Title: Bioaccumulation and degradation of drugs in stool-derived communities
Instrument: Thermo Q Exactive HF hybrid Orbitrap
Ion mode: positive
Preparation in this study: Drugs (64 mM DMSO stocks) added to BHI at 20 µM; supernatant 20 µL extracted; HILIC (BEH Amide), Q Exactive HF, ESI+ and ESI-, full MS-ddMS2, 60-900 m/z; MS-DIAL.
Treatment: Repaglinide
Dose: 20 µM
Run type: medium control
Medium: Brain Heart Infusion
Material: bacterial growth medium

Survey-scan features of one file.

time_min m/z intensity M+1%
2.60 463.2167 9.6e5 -
2.60 479.2977 9.1e5 -
2.60 174.0874 8.8e5 -
2.60 330.1659 8.5e5 -
2.60 339.1643 7.3e5 -
2.60 291.1550 7.2e5 -
2.60 561.2848 6.6e5 -
2.60 430.2663 6.2e5 -
2.60 367.1950 6.0e5 -
2.60 353.1799 5.5e5 -
2.60 774.9040 5.5e5 -
2.60 422.2007 5.3e5 -
2.60 329.2186 4.9e5 -
2.60 493.2382 4.8e5 -
2.60 351.1648 4.7e5 -
2.60 180.0866 4.4e5 -
2.60 677.3987 4.3e5 -
2.60 369.1746 3.6e5 -
2.60 480.2437 3.5e5 -
2.60 304.1698 3.3e5 -
2.60 139.0978 3.3e5 -
2.60 320.1815 4.4e6 -
2.60 134.0812 2.8e6 -
2.60 207.0798 2.8e6 -
2.60 488.2509 2.8e6 35
2.60 664.3277 2.6e6 27
2.60 346.1974 2.4e6 15
2.60 471.1886 2.0e6 -
2.60 251.1061 1.8e6 -
2.60 345.2131 1.7e6 -
2.60 276.1444 1.3e6 -
2.60 776.3461 1.0e6 52
2.60 102.0552 1.0e6 -
2.60 366.1646 9.6e5 -
2.60 470.3335 8.7e5 -
2.60 316.1266 8.6e5 -
2.60 88.0761 6.8e5 -
2.60 447.2595 5.7e5 -
2.60 542.2459 5.3e5 -
2.60 375.2237 4.6e5 -
